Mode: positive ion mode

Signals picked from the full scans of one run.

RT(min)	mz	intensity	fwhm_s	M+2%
17.14	625.655	2.5e1	9	-
17.14	547.508	2.4e1	4	-
17.14	741.874	2.0e1	4	-
17.14	712.685	1.7e1	6	-
17.15	215.126	3.7e1	27	-
17.15	586.534	3.5e1	9	-
17.15	605.586	3.3e1	9	-
17.15	628.572	3.2e1	9	-
17.15	427.298	2.6e1	5	-
17.15	217.104	2.2e1	11	-
17.15	541.559	2.1e1	11	-
17.16	658.633	3.7e1	11	-
17.16	633.607	3.7e1	8	-
17.16	860.608	3.4e1	9	-
17.16	575.417	3.0e1	3	-
17.16	642.604	2.9e1	6	-
17.16	523.501	2.7e1	15	-
17.16	631.605	2.5e1	7	-
17.16	611.622	2.2e1	6	-
17.16	685.647	1.9e1	7	-
17.16	938.773	1.6e1	5	-
17.16	406.332	1.4e1	4	-
17.17	420.317	4.8e1	9	-
17.17	362.930	4.4e1	10	-
17.17	546.499	2.9e1	4	-
17.17	686.655	2.6e1	4	-
17.17	542.567	2.4e1	9	-
17.17	704.695	2.4e1	6	-
17.17	326.872	2.4e1	3	-
17.17	494.466	2.2e1	13	-
17.17	471.329	2.0e1	10	-
17.17	571.496	1.6e1	5	-
17.17	724.682	1.6e1	3	-
17.17	678.686	3.5e1	5	-
17.17	677.676	3.3e1	5	-
17.17	680.707	3.2e1	6	-
17.17	645.615	2.8e1	6	-
17.17	508.933	1.9e1	8	-
17.17	509.489	1.9e1	6	-
17.18	609.612	4.6e1	7	-
17.18	560.519	3.5e1	12	-
17.18	304.971	3.1e1	4	-
17.18	541.549	2.3e1	5	-
17.18	601.556	2.0e1	6	-
17.19	638.655	4.8e1	19	-
17.19	624.643	4.7e1	4	-
17.19	526.529	3.5e1	6	-
17.19	702.687	3.5e1	15	-
17.19	623.623	3.5e1	4	-
17.19	665.675	3.3e1	4	-
17.19	701.686	1.3e1	5	-
17.20	215.129	2.8e1	4	-
17.20	555.575	2.5e1	4	-
17.20	573.520	2.0e1	6	-
17.20	498.496	1.9e1	6	-
17.21	574.533	4.7e1	4	-
17.21	600.547	3.0e1	2	-
17.21	544.481	2.1e1	6	-
17.21	533.479	1.9e1	3	-
17.21	780.888	1.2e1	4	-
17.22	531.384	4.3e1	3	-
17.22	672.643	4.1e1	19	-
17.22	637.643	3.3e1	13	-
17.22	619.446	3.3e1	5	-
17.22	229.146	3.2e1	5	-
17.22	508.487	2.7e1	5	-
17.22	625.641	2.3e1	5	-
17.22	484.484	1.7e1	3	-
17.22	641.574	1.5e1	5	-
17.22	559.494	1.4e1	6	-
17.22	877.836	1.3e1	5	-
17.23	540.541	4.3e1	5	-
17.23	567.563	2.9e1	9	-
17.23	700.672	2.7e1	6	-
17.23	639.663	2.3e1	9	-
17.23	301.160	1.2e1	6	-
17.23	553.551	3.2e1	24	-
17.23	556.580	2.5e1	5	-
17.23	603.548	2.2e1	6	-
17.24	688.674	3.3e1	8	-
17.24	581.573	3.2e1	8	-
17.24	617.579	3.1e1	11	-
17.24	182.194	3.1e1	6	-
17.24	1103.759	2.8e1	6	-
17.24	427.306	2.7e1	9	-
17.24	720.739	2.5e1	4	-
17.24	680.694	2.2e1	2	-
17.24	197.978	2.2e1	17	-
17.24	365.893	2.1e1	5	-
17.24	103.956	1.9e1	4	-
17.24	471.340	1.8e1	5	-
17.25	146.984	3.3e1	21	-
17.25	690.682	3.2e1	9	-
17.25	684.643	3.1e1	4	-
17.25	577.557	2.9e1	13	-
17.25	747.523	2.7e1	2	-
17.25	687.644	2.2e1	3	-
17.25	773.816	2.0e1	5	-
17.25	733.738	1.7e1	4	-
17.25	275.165	1.3e1	3	-
17.26	355.280	5.0e1	18	-
17.26	487.360	5.0e1	13	-
17.26	540.548	4.4e1	3	-
17.26	678.682	4.1e1	7	-
17.26	566.883	3.9e1	6	-
17.26	670.621	3.4e1	3	-
17.26	677.679	2.5e1	5	-
17.26	498.502	2.2e1	6	-
17.26	626.671	1.9e1	4	-
17.26	770.863	1.6e1	5	-
17.27	595.604	3.7e1	3	-
17.27	563.523	3.0e1	4	-
17.27	664.447	3.0e1	5	-
17.27	589.554	2.6e1	5	-
17.27	530.837	2.4e1	5	-
17.27	668.632	2.1e1	5	-
17.27	485.359	1.5e1	3	-
17.27	304.297	1.3e1	6	-
17.28	658.625	4.0e1	9	-
17.28	765.535	3.9e1	6	-
17.28	574.546	2.8e1	4	-
17.28	695.508	2.5e1	6	-
17.28	741.880	2.3e1	7	-
17.28	712.671	1.6e1	9	-
17.28	653.706	1.3e1	5	-
17.28	559.387	1.2e1	5	-
17.28	834.742	1.0e1	3	-
17.28	652.665	4.5e1	10	-
17.28	630.596	3.9e1	4	-
17.28	510.501	3.6e1	10	-
17.28	457.300	2.8e1	5	-
17.28	508.942	1.8e1	5	-
17.28	514.532	1.8e1	12	-
17.28	691.714	1.6e1	5	-
17.28	533.474	1.5e1	3	-
17.28	838.827	1.4e1	4	-
17.29	593.584	4.3e1	8	-
17.29	182.190	3.5e1	4	-
17.29	664.470	2.9e1	4	-
17.29	427.297	2.6e1	5	-
17.29	666.823	2.0e1	3	-
17.29	527.538	1.9e1	3	-
17.29	495.467	1.3e1	3	-
17.29	257.137	1.3e1	8	-
17.30	579.566	4.1e1	12	-
17.30	635.629	3.9e1	14	-
17.30	611.628	2.8e1	6	-
17.30	537.907	2.5e1	5	-
17.30	496.489	2.5e1	5	-
17.30	714.684	2.1e1	9	-
17.30	331.209	1.5e1	6	-
17.31	554.561	5.0e1	5	-
17.31	588.547	4.0e1	10	-
17.31	614.570	3.0e1	4	-
17.31	734.776	2.7e1	6	-
17.31	634.866	2.5e1	3	-
17.31	561.519	2.2e1	7	-
17.31	494.476	1.9e1	7	-
17.32	526.526	4.4e1	5	-
17.32	565.550	3.7e1	6	-
17.32	593.573	3.7e1	4	-
17.32	546.498	3.2e1	9	-
17.32	687.659	1.9e1	3	-
17.32	909.772	1.8e1	3	-
17.32	554.440	1.1e1	4	-
17.33	676.675	5.0e1	5	-
17.33	413.277	4.4e1	4	-
17.33	401.938	4.3e1	25	-
17.33	692.707	3.8e1	14	-
17.33	583.603	3.0e1	8	-
17.33	575.413	2.8e1	3	-
17.33	537.524	2.6e1	6	-
17.33	859.598	2.2e1	4	-
17.33	102.088	2.0e1	10	-
17.33	186.154	1.9e1	2	-
17.33	170.101	1.1e1	6	-
17.34	602.567	4.8e1	27	-
17.34	487.370	4.6e1	5	-
17.34	548.515	4.2e1	4	-
17.34	534.499	3.6e1	4	-
17.34	688.661	3.1e1	6	-
17.34	535.494	3.0e1	8	-
17.34	585.517	2.9e1	4	-
17.34	600.547	2.5e1	5	-
17.34	575.530	2.4e1	9	-
17.34	639.669	2.2e1	3	-
17.34	693.731	2.1e1	3	-
17.34	625.665	1.8e1	5	-
17.34	571.486	1.3e1	8	-
17.34	644.608	4.5e1	3	-
17.34	129.987	4.5e1	6	-
17.34	498.906	3.4e1	9	-
17.34	605.578	3.1e1	8	-
17.34	518.470	2.5e1	9	-
17.34	521.484	2.5e1	5	-
17.34	653.683	2.1e1	4	-
17.34	385.296	1.5e1	8	-
17.34	444.331	1.4e1	3	-
17.35	560.517	4.3e1	9	-
17.35	355.287	4.2e1	6	-
